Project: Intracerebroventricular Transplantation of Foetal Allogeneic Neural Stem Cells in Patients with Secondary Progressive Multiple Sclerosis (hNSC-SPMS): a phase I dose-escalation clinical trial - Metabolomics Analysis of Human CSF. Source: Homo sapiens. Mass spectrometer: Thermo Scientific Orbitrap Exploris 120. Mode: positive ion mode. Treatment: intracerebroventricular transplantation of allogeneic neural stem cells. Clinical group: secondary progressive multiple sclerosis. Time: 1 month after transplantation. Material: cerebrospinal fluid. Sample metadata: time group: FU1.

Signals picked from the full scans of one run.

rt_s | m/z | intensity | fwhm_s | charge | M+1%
120 | 491.283 | 3.7e5 | 2 | - | -
120 | 266.173 | 3.3e5 | 1 | - | -
120 | 572.346 | 3.2e5 | 1 | 2 | 59
120 | 706.495 | 2.7e5 | 2 | 1 | 39
120 | 367.220 | 2.7e5 | 1 | - | -
120 | 545.377 | 2.3e5 | 1 | 2 | 57
120 | 528.350 | 1.9e5 | 1 | - | -
120 | 536.864 | 1.5e5 | 2 | 2 | 51
120 | 230.106 | 1.0e5 | 1 | - | -
120 | 595.223 | 9.4e4 | 7 | - | -
120 | 544.345 | 9.4e4 | 2 | - | -
120 | 689.469 | 9.3e4 | 1 | - | -
120 | 356.229 | 9.2e4 | 1 | - | -
121 | 525.842 | 6.1e5 | 1 | 2 | 69
121 | 667.424 | 6.1e5 | 1 | 1 | 36
121 | 528.320 | 5.5e5 | 1 | 2 | 52
121 | 447.257 | 5.3e5 | 2 | - | -
121 | 361.080 | 4.3e5 | 1 | - | -
121 | 662.469 | 3.1e5 | 2 | 1 | 30
121 | 422.311 | 2.6e5 | 1 | - | -
121 | 442.301 | 2.3e5 | 2 | - | -
121 | 517.328 | 2.3e5 | 1 | 2 | 50
121 | 99.014 | 2.1e5 | 4 | - | -
121 | 539.341 | 1.9e5 | 2 | 2 | 60
121 | 686.941 | 1.7e5 | 1 | - | -
121 | 506.337 | 1.7e5 | 1 | 2 | 50
121 | 645.442 | 1.3e5 | 1 | - | -
121 | 554.844 | 1.2e5 | 1 | 2 | 61
121 | 415.758 | 1.2e5 | 2 | - | -
121 | 110.519 | 1.1e5 | 15 | - | -
121 | 396.222 | 9.4e4 | 1 | - | -
121 | 557.322 | 8.8e4 | 2 | - | -
121 | 381.249 | 8.8e4 | 1 | - | -
121 | 503.829 | 9.5e5 | 1 | 2 | 50
121 | 506.306 | 5.5e5 | 2 | 2 | 59
121 | 501.351 | 5.3e5 | 1 | 2 | 43
121 | 523.364 | 3.6e5 | 1 | 2 | 49
121 | 618.443 | 3.5e5 | 1 | - | -
121 | 186.131 | 3.0e5 | 10 | - | -
121 | 492.838 | 2.7e5 | 1 | 2 | 51
121 | 398.275 | 2.5e5 | 1 | - | -
121 | 171.149 | 2.3e5 | 13 | - | -
121 | 495.316 | 2.3e5 | 1 | - | -
121 | 514.851 | 2.3e5 | 1 | - | -
121 | 484.324 | 1.5e5 | 1 | 2 | 51
121 | 532.832 | 1.5e5 | 2 | - | -
121 | 571.371 | 1.3e5 | 2 | - | -
121 | 546.384 | 1.0e5 | 3 | - | -
121 | 481.815 | 8.5e5 | 1 | 2 | 55
121 | 359.204 | 5.7e5 | 1 | - | -
121 | 623.398 | 4.9e5 | 2 | 1 | 31
121 | 479.338 | 4.1e5 | 1 | 2 | 53
121 | 628.195 | 3.8e5 | 10 | 1 | 45
121 | 457.325 | 3.7e5 | 1 | 2 | 40
121 | 642.915 | 3.4e5 | 1 | 2 | 56
121 | 473.302 | 3.3e5 | 1 | 2 | 39
121 | 458.333 | 2.9e5 | 1 | - | -
121 | 664.928 | 2.9e5 | 1 | 2 | 47
121 | 470.824 | 2.3e5 | 1 | - | -
121 | 213.142 | 1.8e5 | 9 | - | -
121 | 462.311 | 1.7e5 | 1 | 2 | 62
121 | 662.450 | 1.5e5 | 1 | - | -
121 | 640.939 | 1.3e5 | 1 | - | -
121 | 725.430 | 1.1e5 | 2 | - | -
121 | 297.167 | 9.9e4 | 2 | - | -
121 | 519.315 | 9.6e4 | 2 | - | -
121 | 514.359 | 8.1e4 | 1 | - | -
121 | 459.802 | 9.1e5 | 1 | 2 | 42
121 | 462.280 | 7.5e5 | 1 | 2 | 42
121 | 375.235 | 7.3e5 | 1 | 1 | 20
121 | 484.293 | 6.1e5 | 2 | 2 | 57
121 | 370.280 | 4.6e5 | 1 | - | -
121 | 579.372 | 4.5e5 | 2 | 1 | 28
121 | 414.306 | 4.5e5 | 1 | - | -
121 | 315.178 | 3.6e5 | 1 | - | -
121 | 145.076 | 3.6e5 | 1 | - | -
121 | 419.262 | 3.3e5 | 1 | - | -
121 | 448.811 | 2.6e5 | 1 | - | -
121 | 574.416 | 2.4e5 | 2 | - | -
121 | 440.298 | 2.3e5 | 1 | 2 | 49
121 | 645.393 | 1.9e5 | 2 | 2 | 65
121 | 130.533 | 1.7e5 | 14 | - | -
121 | 510.818 | 1.5e5 | 2 | 2 | 62
121 | 618.424 | 1.4e5 | 2 | 2 | 87
121 | 475.288 | 1.3e5 | 2 | - | -
121 | 137.107 | 1.1e5 | 1 | - | -
121 | 470.333 | 1.0e5 | 1 | - | -
121 | 527.345 | 9.6e4 | 3 | - | -
121 | 528.998 | 9.4e4 | 1 | - | -
121 | 397.324 | 8.1e4 | 12 | - | -
122 | 331.209 | 9.6e5 | 1 | 1 | 15
122 | 598.889 | 5.3e5 | 1 | 2 | 60
122 | 620.902 | 4.1e5 | 1 | 2 | 60
122 | 429.276 | 3.7e5 | 1 | 2 | 43
122 | 451.289 | 3.4e5 | 1 | 2 | 49
122 | 623.380 | 3.3e5 | 1 | 2 | 58
122 | 601.367 | 3.1e5 | 1 | 2 | 80
122 | 326.254 | 2.6e5 | 1 | - | -
122 | 596.411 | 2.3e5 | 1 | 2 | 54
122 | 418.285 | 2.1e5 | 1 | - | -
122 | 530.390 | 1.9e5 | 1 | - | -
122 | 488.805 | 1.8e5 | 2 | 2 | 54
122 | 431.262 | 1.7e5 | 1 | - | -
122 | 514.322 | 1.6e5 | 1 | - | -
122 | 119.014 | 1.6e5 | 16 | - | -
122 | 426.306 | 1.5e5 | 1 | - | -
122 | 513.296 | 1.5e5 | 2 | - | -
122 | 309.227 | 1.5e5 | 1 | - | -
122 | 512.670 | 1.3e5 | 1 | - | -
122 | 681.404 | 1.2e5 | 2 | - | -
122 | 590.376 | 1.1e5 | 1 | 2 | 93
122 | 703.575 | 1.0e5 | 13 | - | -
122 | 587.898 | 8.9e4 | 1 | - | -
122 | 676.448 | 8.2e4 | 2 | - | -
122 | 437.789 | 8.5e5 | 2 | 2 | 53
122 | 440.267 | 7.3e5 | 2 | 2 | 49
122 | 287.183 | 3.5e5 | 1 | - | -
122 | 243.157 | 3.3e5 | 2 | - | -
122 | 535.346 | 3.1e5 | 1 | 1 | 32
122 | 435.312 | 2.9e5 | 1 | 2 | 59
122 | 574.398 | 2.5e5 | 1 | 2 | 67
122 | 426.798 | 2.2e5 | 1 | 2 | 47
122 | 466.792 | 1.8e5 | 2 | 2 | 55
122 | 404.785 | 1.7e5 | 1 | - | -
122 | 199.130 | 1.7e5 | 1 | - | -
122 | 637.378 | 1.7e5 | 2 | - | -
122 | 413.298 | 1.5e5 | 1 | - | -
122 | 345.188 | 1.5e5 | 1 | - | -
122 | 384.325 | 1.5e5 | 7 | - | -
122 | 230.248 | 1.4e5 | 1 | - | -
122 | 583.866 | 1.3e5 | 2 | 2 | 61
122 | 632.423 | 1.3e5 | 2 | - | -
122 | 557.371 | 1.2e5 | 1 | 2 | 57
122 | 265.201 | 1.0e5 | 1 | - | -
122 | 605.879 | 9.7e4 | 1 | - | -
122 | 497.995 | 8.7e4 | 1 | - | -
122 | 586.343 | 8.6e4 | 2 | - | -
122 | 447.758 | 8.1e4 | 1 | - | -
122 | 418.254 | 7.5e5 | 2 | 2 | 38
122 | 415.776 | 7.2e5 | 2 | 2 | 32
122 | 576.876 | 6.0e5 | 2 | 2 | 61
122 | 579.354 | 3.8e5 | 2 | 2 | 66
122 | 407.263 | 2.8e5 | 1 | 2 | 44
122 | 387.235 | 1.9e5 | 1 | - | -
122 | 593.351 | 1.9e5 | 2 | - | -
122 | 396.272 | 1.7e5 | 2 | - | -
122 | 568.363 | 1.7e5 | 1 | 2 | 58
122 | 588.397 | 1.6e5 | 2 | - | -
122 | 469.270 | 1.6e5 | 2 | 2 | 45
122 | 565.885 | 1.5e5 | 1 | - | -
122 | 715.963 | 1.3e5 | 1 | - | -
122 | 535.358 | 1.2e5 | 1 | - | -
122 | 263.125 | 1.2e5 | 1 | - | -
122 | 813.519 | 1.1e5 | 1 | - | -
122 | 499.646 | 1.0e5 | 1 | 3 | 116
122 | 483.319 | 9.5e4 | 2 | - | -
122 | 808.564 | 9.0e4 | 1 | - | -
122 | 433.298 | 8.8e4 | 8 | - | -
122 | 486.623 | 8.7e4 | 1 | - | -
123 | 279.039 | 6.8e5 | 1 | - | -
123 | 554.863 | 6.0e5 | 2 | 2 | 58
123 | 557.340 | 5.5e5 | 2 | 2 | 51
123 | 396.241 | 4.3e5 | 2 | 2 | 44
123 | 552.385 | 2.6e5 | 2 | 2 | 65
123 | 227.201 | 2.5e5 | 1 | - | -
123 | 546.349 | 2.4e5 | 1 | 2 | 47
123 | 444.779 | 2.1e5 | 2 | 2 | 43
123 | 693.949 | 2.1e5 | 1 | 2 | 82
123 | 769.493 | 2.0e5 | 1 | - | -
123 | 393.763 | 2.0e5 | 2 | - | -
123 | 267.193 | 1.7e5 | 1 | - | -
123 | 491.319 | 1.6e5 | 1 | - | -
123 | 764.537 | 1.5e5 | 1 | - | -
123 | 374.259 | 1.1e5 | 1 | - | -
123 | 484.971 | 1.0e5 | 1 | - | -
123 | 691.472 | 1.0e5 | 1 | - | -
123 | 578.030 | 9.4e4 | 1 | - | -
123 | 532.850 | 7.3e5 | 1 | 2 | 52
123 | 535.328 | 6.3e5 | 2 | 2 | 47
123 | 415.052 | 4.5e5 | 2 | 1 | 26
123 | 530.372 | 3.0e5 | 2 | 2 | 47
123 | 549.325 | 2.7e5 | 2 | - | -
123 | 671.937 | 2.5e5 | 2 | 2 | 65
123 | 524.336 | 2.1e5 | 1 | 2 | 65
123 | 357.049 | 2.0e5 | 2 | - | -
123 | 544.370 | 1.8e5 | 2 | - | -
123 | 385.250 | 1.8e5 | 1 | - | -
123 | 674.414 | 1.8e5 | 1 | 2 | 63
123 | 521.859 | 1.7e5 | 1 | 2 | 72
123 | 130.522 | 1.4e5 | 13 | - | -
123 | 513.346 | 1.4e5 | 1 | 2 | 63
123 | 563.020 | 1.2e5 | 1 | 3 | 63
123 | 696.426 | 1.2e5 | 2 | 2 | 53
123 | 338.267 | 1.0e5 | 1 | - | -
123 | 542.317 | 9.8e4 | 2 | - | -
123 | 564.330 | 9.3e4 | 2 | - | -
123 | 561.368 | 8.5e4 | 1 | 3 | 98
123 | 213.110 | 6.2e5 | 2 | - | -
123 | 213.102 | 3.6e5 | 1 | - | -
123 | 508.359 | 3.2e5 | 2 | 2 | 62
